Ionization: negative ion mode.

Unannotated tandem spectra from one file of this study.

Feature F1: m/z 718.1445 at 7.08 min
mz	relative abundance
281.249	100
282.252	94
255.233	39
256.236	26
202.079	25
718.148	18
253.217	14

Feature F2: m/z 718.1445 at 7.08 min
mz	relative abundance
281.249	100
282.252	91
255.233	43
256.237	29
202.079	22
253.217	16

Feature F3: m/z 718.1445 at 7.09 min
mz	relative abundance
281.249	100
282.252	91
255.233	43
202.079	38
256.236	35
78.959	26
140.012	13

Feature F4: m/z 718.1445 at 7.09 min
mz	relative abundance
281.248	100
282.252	92
202.079	50
255.233	47
256.237	34
78.959	31

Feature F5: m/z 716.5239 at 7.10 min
mz	relative abundance
716.524	100

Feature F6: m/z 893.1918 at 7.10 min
mz	relative abundance
893.191	100
202.079	13
707.142	12
807.503	9

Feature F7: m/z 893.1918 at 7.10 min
mz	relative abundance
893.192	100
707.142	15
807.504	13

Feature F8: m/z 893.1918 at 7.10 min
mz	relative abundance
893.189	100
707.142	26
807.503	25

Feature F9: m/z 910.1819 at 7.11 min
mz	relative abundance
910.182	100
701.154	71
893.192	50
702.158	17
894.195	13

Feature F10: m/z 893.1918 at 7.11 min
mz	relative abundance
893.191	100
707.144	11

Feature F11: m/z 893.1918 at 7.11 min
mz	relative abundance
893.192	100
707.143	17

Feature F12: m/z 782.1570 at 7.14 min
mz	relative abundance
782.157	100
782.492	82

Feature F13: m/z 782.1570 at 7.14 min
mz	relative abundance
782.493	100
782.158	58

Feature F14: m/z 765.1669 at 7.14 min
mz	relative abundance
765.167	100
202.079	16

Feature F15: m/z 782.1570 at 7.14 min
mz	relative abundance
782.157	100
202.079	36

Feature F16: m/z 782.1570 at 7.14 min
mz	relative abundance
781.478	100
782.490	91
782.159	84

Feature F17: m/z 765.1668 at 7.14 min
mz	relative abundance
765.166	100
202.079	21

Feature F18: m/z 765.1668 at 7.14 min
mz	relative abundance
765.167	100
202.079	18

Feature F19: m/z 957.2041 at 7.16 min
mz	relative abundance
957.205	100
771.156	12
751.150	12

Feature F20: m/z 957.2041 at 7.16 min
mz	relative abundance
957.204	100
771.155	12
751.148	12

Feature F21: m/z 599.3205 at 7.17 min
mz	relative abundance
599.320	100

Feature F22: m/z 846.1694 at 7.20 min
mz	relative abundance
846.170	100
88.988	39

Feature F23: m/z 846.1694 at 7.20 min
mz	relative abundance
846.169	100
88.988	73

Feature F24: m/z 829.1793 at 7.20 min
mz	relative abundance
829.178	100
202.079	9

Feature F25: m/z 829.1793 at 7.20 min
mz	relative abundance
829.179	100
202.079	25

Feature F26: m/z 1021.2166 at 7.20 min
mz	relative abundance
1021.216	100
815.162	12

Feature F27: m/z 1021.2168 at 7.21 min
mz	relative abundance
829.179	100
1021.217	31
830.183	30
831.187	4

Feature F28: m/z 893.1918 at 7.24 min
mz	relative abundance
893.191	100
202.079	11
707.144	6
873.183	5
727.149	5
687.136	5
807.503	4
667.129	4

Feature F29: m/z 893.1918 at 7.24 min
mz	relative abundance
893.191	100
807.503	11

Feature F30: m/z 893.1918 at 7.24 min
mz	relative abundance
893.192	100
202.079	9
707.143	6
727.147	5
873.185	5
687.137	5

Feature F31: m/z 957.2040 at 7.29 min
mz	relative abundance
957.204	100
202.079	7
771.154	6
937.198	5
791.161	5
731.142	5
751.148	5
711.137	4

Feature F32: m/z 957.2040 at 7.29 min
mz	relative abundance
957.205	100
202.079	11

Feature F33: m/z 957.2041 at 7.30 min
mz	relative abundance
202.079	100
771.154	91
751.148	87
731.143	87

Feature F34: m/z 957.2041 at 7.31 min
mz	relative abundance
957.204	100
202.079	8
771.156	6
791.159	5
937.197	5
731.141	5
751.150	4

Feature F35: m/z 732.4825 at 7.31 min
mz	relative abundance
732.482	100

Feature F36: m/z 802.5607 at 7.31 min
mz	relative abundance
802.561	100

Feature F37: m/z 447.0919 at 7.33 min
mz	relative abundance
447.092	100

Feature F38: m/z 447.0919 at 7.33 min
mz	relative abundance
329.047	100
401.086	85
202.079	26
155.015	16
96.993	12
175.020	11
311.036	11
173.025	7
105.018	6
309.040	6

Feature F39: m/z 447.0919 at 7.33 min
mz	relative abundance
329.047	100
401.086	100
202.079	23
155.015	19
175.021	16
96.993	15
311.037	12

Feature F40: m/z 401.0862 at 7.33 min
mz	relative abundance
401.086	100

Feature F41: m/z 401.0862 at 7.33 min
mz	relative abundance
401.086	100
155.015	53
175.021	45
96.993	44
329.047	36
311.036	35
105.018	27
133.013	20
309.041	12
94.997	12

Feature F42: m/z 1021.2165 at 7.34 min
mz	relative abundance
1021.217	100
815.160	8
202.079	7
835.168	7
795.156	5
1001.211	5

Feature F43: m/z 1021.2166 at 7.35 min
mz	relative abundance
1021.217	100
202.079	7
815.162	6
835.168	6
795.155	6

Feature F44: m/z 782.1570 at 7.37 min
mz	relative abundance
781.478	100
782.490	74

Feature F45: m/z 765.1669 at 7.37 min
mz	relative abundance
765.166	100
202.079	17

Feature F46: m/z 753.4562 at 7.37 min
mz	relative abundance
753.456	100

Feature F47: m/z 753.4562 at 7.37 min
mz	relative abundance
753.456	100

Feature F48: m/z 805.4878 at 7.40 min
mz	relative abundance
805.488	100

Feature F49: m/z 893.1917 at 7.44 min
mz	relative abundance
893.187	100

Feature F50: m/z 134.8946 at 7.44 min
mz	relative abundance
134.895	100
99.926	5

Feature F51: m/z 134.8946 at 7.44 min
mz	relative abundance
134.895	100
134.866	13

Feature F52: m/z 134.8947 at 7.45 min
mz	relative abundance
134.895	100
134.867	7
135.042	4

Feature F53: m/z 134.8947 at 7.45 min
mz	relative abundance
134.895	100
134.866	21
135.043	9

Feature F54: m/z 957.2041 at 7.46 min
mz	relative abundance
957.204	100

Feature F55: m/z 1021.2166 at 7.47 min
mz	relative abundance
1021.216	100
202.079	7

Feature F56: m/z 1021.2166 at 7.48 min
mz	relative abundance
1021.217	100
202.079	9

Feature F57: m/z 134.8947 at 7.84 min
mz	relative abundance
134.895	100
99.926	4

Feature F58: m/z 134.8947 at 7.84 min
mz	relative abundance
134.895	100
134.867	7

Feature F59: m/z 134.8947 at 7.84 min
mz	relative abundance
134.895	100
99.926	5

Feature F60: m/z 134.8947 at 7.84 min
mz	relative abundance
134.895	100
134.867	11

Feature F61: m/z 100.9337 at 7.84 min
mz	relative abundance
100.934	100
99.926	69
100.926	40

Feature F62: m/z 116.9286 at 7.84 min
mz	relative abundance
116.929	100
73.030	10

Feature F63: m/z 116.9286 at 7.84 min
mz	relative abundance
116.929	100
73.030	13

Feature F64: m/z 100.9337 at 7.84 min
mz	relative abundance
100.934	100
99.926	16

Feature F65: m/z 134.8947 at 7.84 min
mz	relative abundance
134.895	100
134.867	6
135.042	4

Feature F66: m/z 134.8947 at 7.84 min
mz	relative abundance
134.895	100
134.867	7
135.042	3

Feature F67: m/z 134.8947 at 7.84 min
mz	relative abundance
134.895	100
134.867	9
135.042	4

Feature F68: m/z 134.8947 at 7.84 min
mz	relative abundance
134.895	100
134.866	11
135.042	6

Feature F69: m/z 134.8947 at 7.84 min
mz	relative abundance
134.895	100
134.867	10
135.043	6

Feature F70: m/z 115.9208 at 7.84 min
mz	relative abundance
115.921	100
99.926	4

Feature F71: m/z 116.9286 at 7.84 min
mz	relative abundance
116.929	100
73.030	4
99.926	3
89.024	2

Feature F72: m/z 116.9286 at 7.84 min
mz	relative abundance
116.929	100
73.030	5
99.926	3

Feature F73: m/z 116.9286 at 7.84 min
mz	relative abundance
116.929	100
73.030	8
99.926	3

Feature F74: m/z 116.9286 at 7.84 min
mz	relative abundance
116.929	100
73.030	7
99.926	3

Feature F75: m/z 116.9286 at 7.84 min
mz	relative abundance
116.929	100
73.030	12

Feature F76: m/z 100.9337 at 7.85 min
mz	relative abundance
99.926	100

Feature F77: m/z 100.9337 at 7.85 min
mz	relative abundance
99.926	100

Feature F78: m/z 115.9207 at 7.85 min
mz	relative abundance
115.921	100
99.926	27

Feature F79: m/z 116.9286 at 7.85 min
mz	relative abundance
116.929	100
99.926	21
73.030	7

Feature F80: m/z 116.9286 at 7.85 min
mz	relative abundance
116.929	100
99.926	23
73.030	8

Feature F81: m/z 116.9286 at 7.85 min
mz	relative abundance
116.929	100
99.926	21
73.029	9

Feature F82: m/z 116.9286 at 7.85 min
mz	relative abundance
116.929	100
99.926	21
73.030	14

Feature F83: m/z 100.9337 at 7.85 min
mz	relative abundance
100.934	100
80.002	14
89.024	14
88.988	6
93.021	6
98.939	5
96.960	4

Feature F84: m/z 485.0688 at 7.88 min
mz	relative abundance
387.034	100
485.069	30
367.028	16
309.007	14
240.999	10
230.979	10
289.000	9
248.989	7
469.037	7
202.079	7

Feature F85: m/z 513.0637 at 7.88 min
mz	relative abundance
513.064	100

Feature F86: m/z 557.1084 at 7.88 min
mz	relative abundance
89.043	100
557.109	94
367.028	15
202.079	6
61.902	5
171.046	4
93.018	4
96.993	4
175.021	4
155.015	4

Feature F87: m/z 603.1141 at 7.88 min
mz	relative abundance
557.108	100
89.043	62
202.079	50
485.069	49
387.034	42
367.029	14

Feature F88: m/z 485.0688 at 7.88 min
mz	relative abundance
485.069	100

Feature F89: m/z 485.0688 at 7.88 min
mz	relative abundance
387.034	100
485.068	35
367.028	14
309.007	12
202.079	10
248.988	9
327.017	8
230.978	8
240.999	8
469.037	6

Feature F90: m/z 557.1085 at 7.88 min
mz	relative abundance
557.108	100
89.043	98
367.028	15
202.079	10
61.902	5
171.046	5
93.018	4
96.993	4
155.014	4
175.020	4

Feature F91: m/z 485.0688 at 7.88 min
mz	relative abundance
387.034	100
485.069	30
367.028	16
309.006	13
202.079	10
240.999	9
230.978	9
248.988	8
289.000	8
469.037	6

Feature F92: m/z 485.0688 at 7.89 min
mz	relative abundance
387.035	100
230.978	49
367.028	38
248.988	36
309.007	30
240.999	26
96.993	20
202.079	20
327.017	15
152.985	13

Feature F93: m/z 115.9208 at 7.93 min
mz	relative abundance
115.921	100
99.926	4

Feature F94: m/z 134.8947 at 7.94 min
mz	relative abundance
134.895	100
134.866	5
135.042	2

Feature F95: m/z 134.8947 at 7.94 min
mz	relative abundance
134.895	100
134.867	7
135.042	5

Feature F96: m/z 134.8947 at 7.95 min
mz	relative abundance
134.895	100
99.926	5
66.010	3

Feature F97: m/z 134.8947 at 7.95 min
mz	relative abundance
134.895	100
134.867	10

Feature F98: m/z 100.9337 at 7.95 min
mz	relative abundance
99.926	100
100.934	23
100.926	20

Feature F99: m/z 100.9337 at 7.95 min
mz	relative abundance
100.934	100
99.926	11

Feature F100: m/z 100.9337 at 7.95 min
mz	relative abundance
100.934	100
99.926	9

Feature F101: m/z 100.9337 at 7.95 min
mz	relative abundance
100.934	100
99.926	10

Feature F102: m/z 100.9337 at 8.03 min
mz	relative abundance
100.934	100
99.926	92
100.926	54

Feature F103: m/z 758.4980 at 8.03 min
mz	relative abundance
758.498	100

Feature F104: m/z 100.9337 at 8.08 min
mz	relative abundance
100.934	100
99.926	10

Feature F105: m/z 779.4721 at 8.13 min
mz	relative abundance
779.472	100

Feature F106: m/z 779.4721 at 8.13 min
mz	relative abundance
779.471	100

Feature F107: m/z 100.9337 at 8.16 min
mz	relative abundance
100.934	100
99.926	12

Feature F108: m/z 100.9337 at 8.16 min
mz	relative abundance
100.934	100
99.926	10

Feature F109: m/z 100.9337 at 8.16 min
mz	relative abundance
100.934	100
99.926	9

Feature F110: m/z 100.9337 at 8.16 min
mz	relative abundance
99.926	100
100.934	95

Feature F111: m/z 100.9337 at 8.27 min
mz	relative abundance
99.926	100
100.934	92
100.926	65

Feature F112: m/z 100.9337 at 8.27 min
mz	relative abundance
100.934	100
99.926	17
100.926	14

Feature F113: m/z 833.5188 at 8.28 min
mz	relative abundance
833.519	100

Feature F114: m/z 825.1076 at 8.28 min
mz	relative abundance
825.108	100

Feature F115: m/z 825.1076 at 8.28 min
mz	relative abundance
329.047	100
173.025	49
201.020	43
94.997	31

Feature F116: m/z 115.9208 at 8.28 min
mz	relative abundance
115.921	100
99.926	4

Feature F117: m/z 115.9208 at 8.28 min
mz	relative abundance
115.921	100
99.926	4

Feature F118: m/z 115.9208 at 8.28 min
mz	relative abundance
115.921	100
99.926	4
